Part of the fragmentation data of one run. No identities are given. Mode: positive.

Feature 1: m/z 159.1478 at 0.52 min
86.057 = 285; 86.095 = 1765; 103.119 = 233; 106.992 = 123; 142.122 = 2727; 143.124 = 126; 153.955 = 166; 159.148 = 10000

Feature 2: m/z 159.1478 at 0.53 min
86.057 = 155; 86.095 = 2164; 87.100 = 112; 103.120 = 237; 106.990 = 156; 116.975 = 117; 142.121 = 1843; 159.148 = 10000

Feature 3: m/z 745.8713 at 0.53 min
86.096 = 2107; 132.101 = 10000; 133.105 = 917; 225.088 = 510; 360.969 = 1779; 386.977 = 646; 614.770 = 657

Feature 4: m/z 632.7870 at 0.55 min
192.053 = 1238; 233.055 = 4912; 234.058 = 665; 318.958 = 606; 360.967 = 10000; 361.970 = 1313; 487.874 = 675; 614.777 = 734; 632.791 = 533

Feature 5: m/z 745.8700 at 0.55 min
86.096 = 2937; 132.100 = 10000; 133.104 = 644; 233.060 = 847; 314.961 = 503; 360.966 = 1808; 488.874 = 529; 614.781 = 635

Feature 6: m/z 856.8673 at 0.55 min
185.086 = 435; 197.094 = 2482; 225.085 = 6924; 226.085 = 1277; 233.055 = 900; 241.039 = 479; 243.097 = 10000; 244.102 = 1103; 246.102 = 508; 360.968 = 2554; 550.793 = 421; 614.781 = 580; 632.789 = 493; 650.910 = 435

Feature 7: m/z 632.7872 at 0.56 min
192.052 = 961; 233.055 = 5483; 234.060 = 1047; 318.958 = 472; 360.966 = 10000; 361.970 = 1261; 487.872 = 915; 614.777 = 1182; 632.782 = 586

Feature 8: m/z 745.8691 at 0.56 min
86.095 = 1350; 132.101 = 10000; 133.104 = 533; 233.055 = 1175; 360.966 = 1216; 745.870 = 1033

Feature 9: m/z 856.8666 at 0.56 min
197.090 = 2495; 225.085 = 7891; 226.089 = 670; 233.055 = 1981; 234.055 = 422; 243.050 = 486; 243.096 = 10000; 244.100 = 1467; 314.966 = 504; 360.967 = 3450; 614.774 = 450; 636.771 = 495

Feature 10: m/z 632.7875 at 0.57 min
192.051 = 710; 233.055 = 5693; 234.058 = 746; 318.957 = 486; 360.967 = 10000; 361.971 = 1130; 487.876 = 955; 614.779 = 1121; 632.789 = 775

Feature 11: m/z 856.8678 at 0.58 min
197.093 = 1533; 225.086 = 6182; 226.087 = 812; 233.053 = 1416; 243.096 = 10000; 244.098 = 1527; 360.965 = 2075; 361.971 = 625

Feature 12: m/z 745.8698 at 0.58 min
86.094 = 2839; 129.048 = 824; 132.100 = 10000; 133.104 = 1868; 314.962 = 1941; 315.957 = 842; 360.965 = 1721; 361.972 = 806; 386.444 = 568; 474.069 = 586; 608.719 = 531; 632.803 = 751; 633.742 = 714; 745.876 = 989

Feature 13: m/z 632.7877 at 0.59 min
192.052 = 809; 233.054 = 4041; 234.059 = 606; 318.958 = 432; 360.967 = 10000; 361.970 = 1313; 487.871 = 1489; 614.778 = 1469; 632.787 = 953

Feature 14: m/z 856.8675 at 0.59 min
197.089 = 466; 225.086 = 4617; 233.055 = 2036; 243.097 = 10000; 244.104 = 666; 360.965 = 3269

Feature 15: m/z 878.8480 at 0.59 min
211.104 = 1121; 254.114 = 1172; 633.751 = 950; 636.758 = 10000; 637.754 = 881

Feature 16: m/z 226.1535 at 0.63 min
97.075 = 734; 122.073 = 887; 128.139 = 1467; 137.071 = 1101; 147.985 = 520; 153.064 = 856; 155.081 = 734; 198.091 = 1040; 209.128 = 6636; 210.134 = 2539; 226.152 = 10000

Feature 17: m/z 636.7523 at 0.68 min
192.054 = 388; 220.047 = 320; 233.027 = 449; 233.052 = 1265; 234.056 = 3145; 235.057 = 480; 274.966 = 495; 314.958 = 746; 318.959 = 906; 360.966 = 2147; 361.970 = 2932; 362.977 = 358; 633.742 = 1317; 636.757 = 10000

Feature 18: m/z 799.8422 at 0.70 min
263.033 = 1492; 290.935 = 1085; 360.937 = 1119; 486.885 = 1085; 488.958 = 1085; 514.854 = 1254; 541.887 = 1458; 636.764 = 1119; 640.252 = 1254; 644.025 = 1288; 673.854 = 1152; 712.849 = 1356; 777.846 = 1593; 799.844 = 10000

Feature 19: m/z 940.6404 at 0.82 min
187.042 = 872; 233.053 = 1035; 234.054 = 845; 314.963 = 2561; 316.971 = 763; 358.954 = 899; 360.972 = 899; 486.866 = 1144; 542.800 = 817; 608.732 = 954; 626.733 = 981; 633.756 = 10000; 634.252 = 817; 794.769 = 763

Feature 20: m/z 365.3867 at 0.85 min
149.021 = 878; 166.865 = 7988; 177.962 = 1388; 187.049 = 1304; 189.068 = 1699; 196.967 = 878; 305.113 = 963; 310.862 = 822; 314.964 = 2012; 316.975 = 991; 344.874 = 1785; 348.942 = 822; 353.880 = 10000; 363.657 = 935

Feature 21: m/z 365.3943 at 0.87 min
147.054 = 692; 166.864 = 10000; 188.058 = 1098; 195.984 = 1217; 199.105 = 1026; 205.963 = 859; 224.970 = 692; 226.978 = 836; 251.918 = 931; 272.953 = 1384; 273.937 = 716; 314.964 = 1146; 344.871 = 1169; 353.881 = 3818

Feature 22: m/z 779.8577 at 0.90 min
120.081 = 1046; 131.046 = 831; 166.085 = 10000; 167.087 = 1957; 168.087 = 617; 314.962 = 1046; 339.964 = 697; 360.969 = 831; 386.990 = 1099; 415.925 = 1072; 480.814 = 617; 487.872 = 992; 614.785 = 617; 636.756 = 2869

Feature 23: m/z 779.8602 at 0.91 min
109.070 = 499; 120.081 = 5566; 156.064 = 557; 166.086 = 10000; 167.084 = 825; 314.963 = 921; 360.964 = 1344; 422.832 = 557; 468.836 = 614; 613.230 = 537; 636.786 = 1689; 644.768 = 595; 670.737 = 710; 777.858 = 537

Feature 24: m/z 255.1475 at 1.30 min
113.072 = 581; 125.048 = 508; 134.094 = 490; 167.117 = 435; 195.026 = 454; 195.109 = 2178; 210.123 = 526; 232.929 = 544; 238.116 = 10000; 239.115 = 1289

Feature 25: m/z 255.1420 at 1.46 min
125.067 = 887; 158.925 = 518; 167.122 = 591; 173.013 = 536; 177.109 = 425; 182.131 = 462; 186.110 = 536; 192.894 = 629; 193.158 = 444; 195.111 = 9277; 196.113 = 462; 214.920 = 943; 238.115 = 10000; 239.118 = 1553

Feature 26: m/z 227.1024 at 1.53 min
84.026 = 706; 84.042 = 932; 84.958 = 989; 90.978 = 961; 114.973 = 1074; 116.064 = 2203; 143.958 = 904; 160.966 = 763; 181.102 = 3250; 205.122 = 847; 205.930 = 791; 209.088 = 2966; 210.000 = 876; 227.099 = 10000

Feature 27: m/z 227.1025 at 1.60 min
84.042 = 645; 87.041 = 670; 116.067 = 2732; 117.069 = 670; 153.108 = 645; 163.093 = 645; 181.096 = 5386; 182.097 = 1031; 184.966 = 1417; 186.948 = 748; 208.940 = 773; 209.089 = 10000; 210.095 = 1804; 227.100 = 5591

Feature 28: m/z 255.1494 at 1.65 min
125.070 = 547; 140.906 = 514; 154.075 = 448; 167.116 = 730; 186.964 = 464; 195.112 = 8145; 196.114 = 1509; 238.005 = 580; 238.116 = 10000; 239.119 = 1990

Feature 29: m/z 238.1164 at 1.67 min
89.057 = 793; 118.076 = 1079; 120.080 = 730; 125.073 = 1650; 147.991 = 698; 167.120 = 889; 170.962 = 603; 194.128 = 1111; 195.113 = 10000; 196.115 = 730; 198.079 = 920; 210.122 = 952; 225.862 = 698; 238.116 = 2095

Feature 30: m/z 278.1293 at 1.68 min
97.991 = 2331; 151.924 = 2524; 183.911 = 1942; 221.081 = 2136; 232.082 = 1747; 233.078 = 2136; 251.078 = 10000; 259.864 = 2719; 262.133 = 1747; 265.053 = 2622; 272.124 = 1651; 273.120 = 1942; 273.909 = 2427

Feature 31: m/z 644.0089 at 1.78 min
159.005 = 1335; 172.095 = 977; 195.014 = 912; 278.119 = 977; 298.016 = 749; 331.931 = 782; 405.860 = 814; 436.316 = 1531; 509.208 = 1238; 533.188 = 1238; 560.932 = 684; 593.885 = 749; 618.239 = 912; 644.011 = 10000

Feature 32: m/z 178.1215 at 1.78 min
84.959 = 1013; 91.051 = 506; 119.048 = 2025; 178.120 = 10000

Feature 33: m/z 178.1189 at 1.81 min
84.960 = 549; 91.050 = 1026; 119.047 = 2101; 132.006 = 740; 136.930 = 692; 137.014 = 859; 148.990 = 501; 149.014 = 477; 151.928 = 668; 165.023 = 549; 167.973 = 549; 178.121 = 10000

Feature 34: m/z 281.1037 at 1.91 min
89.058 = 3900; 97.062 = 3731; 123.079 = 10000; 124.087 = 9324; 125.910 = 4576; 165.073 = 4407; 175.037 = 5424; 207.048 = 3731; 212.098 = 6272; 237.990 = 5765; 257.141 = 5255; 262.157 = 3900; 274.159 = 4576; 274.916 = 4238

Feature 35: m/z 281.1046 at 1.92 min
82.052 = 1152; 89.057 = 903; 110.068 = 1371; 122.069 = 3052; 123.078 = 10000; 124.081 = 1526; 162.090 = 810; 185.041 = 997; 239.002 = 872; 253.108 = 1090; 254.103 = 1028; 255.947 = 997; 279.059 = 1059; 281.103 = 7412

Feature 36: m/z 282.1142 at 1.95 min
97.103 = 492; 99.043 = 414; 110.069 = 4392; 122.071 = 1554; 123.078 = 10000; 124.085 = 6929; 165.074 = 622; 204.115 = 466; 221.137 = 531; 247.065 = 557; 249.130 = 557; 252.032 = 440; 253.108 = 531; 282.114 = 3796

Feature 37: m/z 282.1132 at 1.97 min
110.070 = 5459; 122.064 = 425; 123.078 = 10000; 124.085 = 8242; 125.091 = 756; 137.083 = 403; 204.119 = 504; 221.138 = 2234; 249.133 = 620; 253.111 = 1650; 254.113 = 634; 282.109 = 3198

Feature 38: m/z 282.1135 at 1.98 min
110.070 = 4275; 123.077 = 10000; 124.085 = 8726; 125.087 = 859; 137.082 = 452; 144.044 = 414; 221.139 = 931; 222.140 = 418; 223.101 = 688; 249.131 = 642; 253.110 = 2485; 254.118 = 676; 282.113 = 2439

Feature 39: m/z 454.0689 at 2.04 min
209.052 = 764; 211.070 = 969; 253.044 = 819; 255.055 = 10000; 256.059 = 1043; 257.044 = 745; 270.061 = 1136; 324.181 = 726; 331.974 = 912; 356.112 = 782; 374.117 = 5454; 375.121 = 689; 408.416 = 707; 452.171 = 1155

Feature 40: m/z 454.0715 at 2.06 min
116.025 = 659; 126.010 = 1293; 167.029 = 683; 187.096 = 707; 205.026 = 1342; 255.053 = 10000; 256.055 = 1902; 257.094 = 610; 275.106 = 1000; 337.210 = 781; 356.105 = 1342; 374.106 = 756; 412.858 = 829; 424.898 = 634

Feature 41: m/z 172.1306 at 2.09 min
78.996 = 506; 95.083 = 1245; 109.096 = 409; 119.085 = 662; 122.020 = 545; 126.090 = 447; 130.007 = 447; 130.058 = 934; 137.097 = 1401; 150.009 = 545; 154.121 = 5874; 155.106 = 1070; 156.107 = 545; 172.131 = 10000

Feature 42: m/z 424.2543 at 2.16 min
137.093 = 1715; 154.122 = 1471; 172.132 = 10000; 173.136 = 1765; 180.106 = 809; 187.177 = 1520; 227.924 = 833; 234.027 = 883; 294.901 = 931; 320.099 = 784; 320.855 = 760; 331.222 = 711; 352.025 = 1030; 383.033 = 1030

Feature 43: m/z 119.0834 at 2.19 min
91.053 = 1859; 101.058 = 704; 119.084 = 10000

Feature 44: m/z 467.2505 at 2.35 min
123.078 = 796; 128.068 = 1128; 145.095 = 680; 161.064 = 497; 163.106 = 10000; 164.108 = 829; 179.018 = 647; 215.065 = 497; 314.077 = 630; 315.223 = 580; 339.089 = 514; 365.159 = 531; 447.514 = 647; 451.180 = 912

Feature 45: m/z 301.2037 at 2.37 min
89.059 = 2267; 133.085 = 2939; 177.112 = 938; 283.174 = 10000; 284.179 = 997

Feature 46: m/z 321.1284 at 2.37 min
261.124 = 510; 319.136 = 10000

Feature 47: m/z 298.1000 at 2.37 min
89.058 = 4089; 103.037 = 1309; 110.070 = 989; 123.078 = 607; 124.086 = 1471; 133.085 = 2878; 177.111 = 1707; 221.141 = 456; 239.148 = 539; 253.114 = 513; 281.103 = 1016; 283.175 = 10000

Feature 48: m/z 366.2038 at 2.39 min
124.075 = 2686; 127.130 = 984; 164.069 = 6304; 165.074 = 1437; 182.080 = 10000; 189.042 = 1462; 217.095 = 798; 227.976 = 1437; 277.099 = 1329; 285.933 = 851; 321.116 = 2021; 322.123 = 1250; 344.155 = 771; 347.170 = 1037

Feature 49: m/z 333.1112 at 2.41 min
124.073 = 1111; 139.048 = 657; 178.059 = 682; 188.143 = 657; 191.036 = 657; 198.130 = 833; 221.086 = 833; 265.991 = 833; 275.102 = 1111; 297.131 = 707; 300.103 = 808; 307.095 = 859; 307.120 = 682; 333.114 = 10000

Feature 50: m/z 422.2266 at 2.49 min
99.986 = 585; 101.054 = 1033; 118.084 = 10000; 137.078 = 663; 144.046 = 546; 164.071 = 3081; 182.082 = 4114; 183.085 = 799; 251.067 = 585; 257.139 = 565; 320.084 = 1326; 337.111 = 624; 405.106 = 604; 420.690 = 721

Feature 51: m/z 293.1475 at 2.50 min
83.068 = 1016; 134.057 = 859; 192.160 = 1120; 209.103 = 1172; 217.125 = 1354; 229.136 = 911; 243.031 = 886; 244.065 = 1016; 249.161 = 1094; 275.142 = 2683; 276.140 = 1094; 282.037 = 1068; 284.126 = 1198; 293.147 = 10000

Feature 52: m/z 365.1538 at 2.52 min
124.075 = 1311; 130.998 = 1066; 144.062 = 1147; 182.080 = 2172; 185.067 = 1393; 197.069 = 1229; 227.815 = 1270; 240.103 = 1393; 255.113 = 1066; 300.175 = 2089; 347.815 = 1475; 349.158 = 1188; 354.097 = 1188; 363.159 = 10000

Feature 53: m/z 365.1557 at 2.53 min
305.158 = 944; 363.105 = 420; 363.161 = 10000; 365.157 = 4868

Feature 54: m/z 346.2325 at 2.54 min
89.058 = 5483; 133.084 = 4880; 177.110 = 1846; 327.200 = 10000; 328.202 = 2871; 329.205 = 554; 344.228 = 670

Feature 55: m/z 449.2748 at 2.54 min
128.074 = 760; 128.108 = 1704; 136.072 = 1027; 145.132 = 10000; 146.136 = 2751; 147.108 = 2527; 164.033 = 575; 164.071 = 1212; 182.072 = 555; 209.050 = 595; 210.934 = 595; 324.151 = 575; 348.101 = 718; 447.213 = 575

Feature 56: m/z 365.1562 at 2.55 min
305.158 = 1287; 363.160 = 10000; 365.160 = 964

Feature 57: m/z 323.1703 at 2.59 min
90.054 = 469; 132.075 = 10000; 136.087 = 563; 138.092 = 679; 164.106 = 1632; 182.090 = 1533; 183.094 = 451; 186.086 = 2356; 192.101 = 6992; 193.104 = 590; 261.176 = 416; 305.164 = 751; 321.146 = 420; 323.172 = 9009

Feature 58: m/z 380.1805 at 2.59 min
124.074 = 1127; 125.076 = 424; 136.076 = 1719; 138.090 = 583; 164.069 = 10000; 165.074 = 720; 182.079 = 7983; 183.083 = 839; 211.796 = 416; 226.068 = 416; 239.104 = 1782; 380.177 = 471

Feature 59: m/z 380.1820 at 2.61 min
124.074 = 1218; 136.075 = 1765; 147.093 = 429; 164.069 = 6553; 165.074 = 1506; 182.079 = 10000; 183.083 = 823; 193.094 = 588; 239.103 = 2448; 243.090 = 688; 380.180 = 1659

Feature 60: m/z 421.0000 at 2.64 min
81.068 = 737; 182.994 = 584; 198.993 = 570; 200.989 = 695; 221.016 = 1558; 223.017 = 1210; 238.974 = 793; 240.983 = 1544; 242.882 = 542; 309.996 = 682; 375.191 = 529; 418.500 = 640; 419.004 = 10000; 421.000 = 8677

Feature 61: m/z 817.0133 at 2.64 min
221.016 = 724; 238.984 = 635; 416.988 = 552; 419.002 = 10000; 420.001 = 834; 421.000 = 6743; 422.005 = 854; 422.998 = 1692

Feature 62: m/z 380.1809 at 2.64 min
124.077 = 1787; 138.088 = 3052; 147.087 = 1787; 164.070 = 6709; 165.070 = 2148; 180.064 = 2369; 180.978 = 2229; 182.080 = 10000; 193.095 = 3555; 198.075 = 1626; 221.093 = 1687; 239.102 = 9297; 243.096 = 4880; 380.180 = 7148

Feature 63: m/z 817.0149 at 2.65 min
221.016 = 850; 238.983 = 916; 240.979 = 627; 416.994 = 765; 419.002 = 9229; 420.006 = 1547; 421.000 = 10000; 422.002 = 1058; 422.998 = 2220; 424.002 = 466; 472.938 = 416

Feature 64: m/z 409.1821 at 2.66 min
124.077 = 467; 133.001 = 322; 162.090 = 356; 164.093 = 322; 200.166 = 333; 210.051 = 544; 239.992 = 367; 240.131 = 400; 262.108 = 378; 339.225 = 389; 364.051 = 411; 365.148 = 333; 407.189 = 7910; 409.182 = 10000

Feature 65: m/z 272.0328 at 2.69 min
92.048 = 1143; 108.043 = 1730; 116.026 = 453; 156.010 = 10000; 157.013 = 707; 158.006 = 562; 272.031 = 520

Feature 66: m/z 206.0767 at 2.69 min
112.998 = 1264; 118.043 = 1579; 145.013 = 1053; 158.026 = 1632; 159.057 = 1106; 163.034 = 1790; 171.982 = 1369; 183.079 = 10000; 186.958 = 1158

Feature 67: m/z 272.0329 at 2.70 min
92.048 = 1030; 108.043 = 1414; 156.010 = 10000; 157.013 = 679; 272.030 = 624

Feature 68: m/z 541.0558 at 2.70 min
156.009 = 4858; 157.015 = 588; 271.030 = 10000; 272.032 = 1371; 273.030 = 1027

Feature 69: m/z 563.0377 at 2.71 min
272.037 = 560; 293.013 = 10000; 294.018 = 1285; 295.009 = 1029; 311.018 = 464; 481.257 = 405

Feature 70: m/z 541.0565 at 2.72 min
156.010 = 4836; 271.031 = 10000; 272.034 = 1613; 273.030 = 580

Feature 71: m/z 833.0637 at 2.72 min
293.013 = 10000; 294.014 = 1031; 295.008 = 840; 563.041 = 1792; 564.041 = 416

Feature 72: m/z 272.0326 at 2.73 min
92.048 = 1433; 108.043 = 1549; 116.026 = 572; 156.010 = 10000; 157.011 = 692; 158.006 = 472; 272.034 = 573

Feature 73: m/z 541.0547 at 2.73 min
156.009 = 4321; 271.030 = 10000; 272.032 = 1349; 273.024 = 1760; 397.020 = 421

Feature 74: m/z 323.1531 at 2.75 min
124.074 = 10000; 136.073 = 1167; 154.086 = 4324; 165.059 = 849; 181.094 = 928; 190.086 = 1035; 194.120 = 1141; 197.092 = 928; 200.108 = 928; 222.992 = 875; 305.148 = 955; 306.138 = 1220; 317.101 = 1035; 321.154 = 1512

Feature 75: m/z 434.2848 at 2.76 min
89.058 = 3105; 133.084 = 3525; 177.111 = 1691; 221.136 = 667; 415.253 = 10000; 416.256 = 2089; 432.279 = 3147

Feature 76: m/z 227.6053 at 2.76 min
111.067 = 1703; 138.040 = 1648; 145.020 = 3517; 152.017 = 1429; 161.066 = 4396; 167.063 = 2033; 169.946 = 1429; 181.035 = 2637; 181.078 = 1813; 183.076 = 4396; 189.040 = 3681; 204.978 = 2307; 205.090 = 10000; 218.100 = 3132

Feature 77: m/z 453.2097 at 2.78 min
393.210 = 760; 451.213 = 10000; 453.207 = 2742

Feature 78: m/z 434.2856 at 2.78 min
89.059 = 3994; 133.084 = 3779; 177.110 = 1351; 221.136 = 599; 415.253 = 10000; 416.255 = 2090; 432.279 = 3201

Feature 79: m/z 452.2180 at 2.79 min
84.084 = 244; 164.116 = 400; 182.076 = 270; 191.130 = 296; 197.087 = 279; 290.014 = 261; 316.964 = 348; 348.656 = 261; 349.185 = 313; 362.155 = 322; 393.151 = 418; 393.208 = 4649; 394.211 = 723; 452.216 = 10000

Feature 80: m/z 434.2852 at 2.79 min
89.058 = 3459; 133.084 = 4014; 134.088 = 605; 177.111 = 1432; 221.137 = 562; 415.251 = 10000; 416.257 = 2871; 417.260 = 659; 432.279 = 3552

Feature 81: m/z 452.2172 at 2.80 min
94.941 = 645; 97.004 = 664; 123.074 = 938; 164.071 = 899; 182.086 = 1035; 265.117 = 645; 282.109 = 684; 283.120 = 742; 305.207 = 821; 393.207 = 4904; 394.215 = 1583; 400.380 = 801; 434.864 = 762; 452.218 = 10000

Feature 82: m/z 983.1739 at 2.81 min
261.103 = 1794; 318.162 = 2581; 362.150 = 10000; 363.155 = 2318

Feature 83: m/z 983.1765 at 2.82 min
261.100 = 1934; 318.159 = 2294; 319.162 = 624; 362.151 = 10000; 363.150 = 1372

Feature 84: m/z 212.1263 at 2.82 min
77.040 = 416; 121.025 = 435; 123.069 = 510; 124.073 = 624; 125.076 = 586; 125.985 = 567; 126.091 = 1777; 138.087 = 1096; 149.023 = 10000; 150.030 = 1058; 167.030 = 718; 185.982 = 435; 195.118 = 435; 212.125 = 1967

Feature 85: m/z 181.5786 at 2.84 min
109.023 = 6514; 123.041 = 5347; 124.030 = 6045; 139.050 = 5815; 139.955 = 6045; 141.957 = 10000; 152.857 = 6514; 159.973 = 5347; 163.091 = 5581; 164.070 = 7676; 176.971 = 3721

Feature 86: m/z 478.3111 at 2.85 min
89.059 = 3984; 133.085 = 4053; 177.111 = 2023; 221.137 = 945; 265.163 = 504; 459.280 = 10000; 460.282 = 2563; 461.284 = 554; 476.306 = 6230; 478.312 = 402

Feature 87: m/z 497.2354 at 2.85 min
89.060 = 265; 141.106 = 185; 353.162 = 185; 388.744 = 308; 398.174 = 179; 404.085 = 185; 430.707 = 185; 459.155 = 191; 467.944 = 216; 483.059 = 179; 488.553 = 185; 495.241 = 2313; 495.356 = 179; 497.237 = 10000

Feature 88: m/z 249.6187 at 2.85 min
134.873 = 1109; 139.052 = 1030; 145.020 = 1372; 161.065 = 1556; 163.026 = 2085; 174.073 = 3350; 175.071 = 923; 183.073 = 1188; 187.028 = 1109; 189.040 = 1899; 205.088 = 3694; 207.051 = 6623; 227.104 = 10000; 233.067 = 2243

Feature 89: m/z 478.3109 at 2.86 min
89.059 = 3450; 133.084 = 3652; 177.110 = 1932; 221.137 = 630; 459.279 = 10000; 460.282 = 2137; 461.282 = 505; 476.306 = 5381

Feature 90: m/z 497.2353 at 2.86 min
437.234 = 662; 495.240 = 10000; 497.234 = 4172

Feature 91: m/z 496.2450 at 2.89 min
167.037 = 401; 173.096 = 775; 323.042 = 582; 368.120 = 471; 371.655 = 609; 437.234 = 3849; 438.238 = 872; 444.090 = 540; 451.711 = 401; 477.747 = 401; 478.161 = 457; 484.520 = 499; 488.218 = 429; 496.244 = 10000

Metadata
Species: Homo sapiens
Acquired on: maXis impact HD
Study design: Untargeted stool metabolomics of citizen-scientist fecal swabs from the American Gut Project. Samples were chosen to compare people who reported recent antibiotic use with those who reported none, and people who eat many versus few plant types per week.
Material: stool (fecal swab)
Extract: 90% ethanol-water
Method: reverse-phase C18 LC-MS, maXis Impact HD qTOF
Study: American Gut Phase 1 - Metabolomics
MassIVE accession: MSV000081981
